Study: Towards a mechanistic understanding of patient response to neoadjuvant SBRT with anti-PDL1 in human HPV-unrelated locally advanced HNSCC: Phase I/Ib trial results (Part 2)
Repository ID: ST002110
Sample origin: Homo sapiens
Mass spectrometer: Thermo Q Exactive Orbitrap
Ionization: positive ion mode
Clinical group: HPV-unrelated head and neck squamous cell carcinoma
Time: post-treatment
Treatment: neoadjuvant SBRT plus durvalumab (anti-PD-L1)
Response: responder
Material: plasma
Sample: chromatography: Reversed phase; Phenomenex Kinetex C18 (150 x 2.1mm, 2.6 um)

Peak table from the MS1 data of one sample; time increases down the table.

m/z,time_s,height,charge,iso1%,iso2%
227.154,192,1.3e3,-,-,-
96.068,192,5.2e3,-,-,-
131.081,192,3.5e3,-,-,-
202.109,192,2.8e3,-,-,-
178.085,192,2.3e3,-,-,-
151.098,192,2.1e3,-,-,-
86.060,192,1.8e3,-,-,-
104.107,193,1.2e4,-,-,-
778.535,193,3.7e3,-,-,-
94.052,193,3.3e3,-,-,-
600.280,193,3.1e3,-,-,-
98.984,193,3.0e3,-,-,-
212.201,193,1.9e3,-,-,-
837.618,193,1.7e3,-,-,-
788.669,193,1.7e3,-,-,-
767.542,193,1.7e3,-,-,-
225.138,193,1.4e3,-,-,-
406.747,193,1.2e3,-,-,-
98.079,194,1.6e3,-,-,-
793.052,194,2.2e3,-,-,-
228.232,194,1.5e3,-,-,-
133.033,195,2.6e3,-,-,-
798.537,195,2.2e3,-,-,-
548.358,195,2.2e3,-,-,-
706.587,195,1.8e3,-,-,-
767.068,195,3.2e3,-,-,-
809.649,195,2.0e3,-,-,-
182.018,196,2.3e3,-,-,-
751.572,196,1.9e3,-,-,-
702.562,197,4.8e3,-,-,-
138.995,197,3.6e3,-,-,-
119.090,197,2.5e3,-,-,-
766.537,197,2.1e3,-,-,-
91.504,197,1.9e3,-,-,-
880.478,197,1.8e3,-,-,-
151.123,197,1.6e3,-,-,-
768.552,197,7.4e3,-,-,-
828.551,197,4.4e3,-,-,-
786.658,197,4.2e3,-,-,-
770.062,197,3.7e3,-,-,-
771.068,197,3.4e3,-,-,-
106.039,197,3.2e3,-,-,-
106.957,197,2.3e3,-,-,-
190.902,197,2.1e3,-,-,-
195.993,197,1.9e3,-,-,-
746.568,197,1.4e3,-,-,-
85.067,197,1.4e3,-,-,-
144.933,197,1.4e3,-,-,-
81.045,198,8.9e4,-,-,-
121.974,198,3.7e4,-,-,-
99.055,198,2.2e4,-,-,-
71.060,198,1.3e4,-,-,-
98.071,198,1.2e4,-,-,-
107.967,198,5.4e3,-,-,-
130.533,198,3.7e3,-,-,-
163.001,198,3.5e3,-,-,-
177.113,198,1.9e3,-,-,-
125.107,198,1.8e3,-,-,-
781.052,198,3.4e3,-,-,-
808.075,198,2.7e3,-,-,-
196.865,198,1.8e3,-,-,-
137.116,198,1.1e3,-,-,-
205.017,199,3.1e3,-,-,-
829.554,199,2.6e3,-,-,-
261.130,199,1.6e3,-,-,-
429.372,200,3.8e3,-,-,-
152.047,200,2.9e3,-,-,-
809.083,200,2.9e3,-,-,-
779.539,200,2.6e3,-,-,-
794.060,200,2.5e3,-,-,-
333.334,200,2.0e3,-,-,-
185.988,200,1.7e3,-,-,-
343.286,200,1.6e3,-,-,-
116.071,200,1.1e3,-,-,-
112.019,200,1.3e4,-,-,-
154.990,200,6.5e3,-,-,-
142.123,200,2.1e3,-,-,-
188.978,200,2.0e3,-,-,-
252.196,200,1.8e3,-,-,-
105.953,201,7.8e4,-,-,-
838.510,201,8.6e3,1,53,43
769.558,201,5.9e3,-,-,-
866.540,201,4.7e3,-,-,-
140.904,201,4.6e3,-,-,-
132.102,201,2.5e3,-,-,-
181.930,201,2.3e3,-,-,-
856.581,201,2.1e3,-,-,-
636.758,201,2.0e3,-,-,-
746.509,201,1.2e3,-,-,-
206.894,201,1.1e3,-,-,-
124.087,202,2.9e5,-,-,-
80.948,202,1.1e5,-,-,-
82.945,202,3.7e4,-,-,-
95.060,202,3.5e4,-,-,-
90.977,202,3.3e4,-,-,-
100.076,202,2.0e4,-,-,-
366.373,202,1.4e4,1,27,-
104.107,202,1.3e4,-,-,-
236.998,202,1.1e4,-,-,-
100.039,202,9.2e3,-,-,-
139.915,202,7.8e3,-,-,-
138.906,202,7.1e3,-,-,-
96.922,202,6.6e3,-,-,-
148.993,202,5.7e3,-,-,-
240.121,202,5.6e3,-,-,-
213.983,202,5.4e3,-,-,-
123.055,202,5.3e3,-,-,-
76.039,202,4.9e3,-,-,-
203.933,202,4.8e3,-,-,-
115.087,202,4.6e3,-,-,-
179.933,202,4.6e3,-,-,-
148.935,202,4.5e3,-,-,-
162.907,202,4.2e3,-,-,-
231.928,202,3.8e3,-,-,-
216.923,202,3.1e3,-,-,-
224.011,202,3.0e3,-,-,-
98.919,202,2.6e3,-,-,-
258.980,202,2.3e3,-,-,-
226.951,202,2.1e3,-,-,-
550.628,202,2.1e3,-,-,-
180.096,202,1.9e3,-,-,-
178.949,202,1.4e3,-,-,-
172.956,202,4.9e3,-,-,-
112.021,202,2.8e3,-,-,-
110.522,202,2.5e3,-,-,-
783.068,202,2.4e3,-,-,-
864.522,203,2.4e3,-,-,-
81.045,203,1.7e5,-,-,-
140.082,203,9.2e4,-,-,-
99.055,203,6.3e4,-,-,-
98.071,203,3.0e4,-,-,-
71.060,203,2.3e4,-,-,-
122.071,203,2.2e4,-,-,-
152.082,203,1.1e4,-,-,-
72.044,203,1.0e4,-,-,-
120.056,203,8.8e3,-,-,-
85.076,203,5.0e3,-,-,-
284.294,203,3.7e3,-,-,-
84.057,204,1.2e4,-,-,-
102.055,204,3.0e3,-,-,-
159.076,204,2.8e3,-,-,-
153.045,204,1.8e3,-,-,-
110.020,204,2.3e4,-,-,-
132.003,204,1.3e4,-,-,-
182.985,204,1.0e4,-,-,-
158.964,204,5.6e3,-,-,-
790.535,204,3.2e3,-,-,-
116.143,204,2.9e3,-,-,-
867.542,204,2.3e3,-,-,-
725.529,204,1.8e3,-,-,-
145.985,205,2.5e5,-,-,-
310.310,205,3.2e4,1,23,-
104.959,205,4.6e3,-,-,-
268.263,205,2.6e3,-,-,-
797.623,205,2.3e3,-,-,-
144.838,205,2.1e3,-,-,-
829.554,205,1.8e3,-,-,-
226.159,205,1.8e3,-,-,-
809.648,205,1.7e3,-,-,-
228.232,205,1.5e3,-,-,-
121.040,205,1.4e3,-,-,-
112.021,205,3.8e3,-,-,-
125.084,205,3.2e3,-,-,-
131.962,205,3.0e3,-,-,-
148.987,205,2.9e3,-,-,-
496.339,205,2.6e3,-,-,-
179.064,205,1.7e3,-,-,-
82.945,206,2.2e4,-,-,-
137.082,206,8.0e3,-,-,-
133.063,206,2.6e3,-,-,-
130.095,206,2.2e3,-,-,-
79.021,206,1.9e3,-,-,-
184.112,206,1.7e3,-,-,-
138.017,206,1.6e3,-,-,-
766.539,206,1.4e3,-,-,-
145.985,206,2.7e5,-,-,-
103.955,206,2.0e5,-,-,-
105.953,206,8.1e4,-,-,-
102.091,206,4.0e4,-,-,-
103.050,206,3.6e3,-,-,-
91.006,206,1.9e3,-,-,-
121.023,206,1.9e3,-,-,-
129.102,206,1.2e3,-,-,-
167.093,207,6.5e3,-,-,-
244.191,207,4.2e3,-,-,-
200.070,207,3.5e3,-,-,-
99.092,207,2.8e3,-,-,-
197.103,207,2.6e3,-,-,-
145.030,207,2.2e3,-,-,-
112.519,207,2.0e3,-,-,-
144.933,207,1.8e3,-,-,-
120.102,207,1.7e3,-,-,-
113.107,207,1.6e3,-,-,-
184.133,207,1.2e3,-,-,-
171.943,207,2.6e3,-,-,-
176.106,207,2.0e3,-,-,-
72.044,208,1.0e4,-,-,-
159.076,208,5.4e3,-,-,-
87.055,208,4.0e3,-,-,-
153.090,208,3.7e3,-,-,-
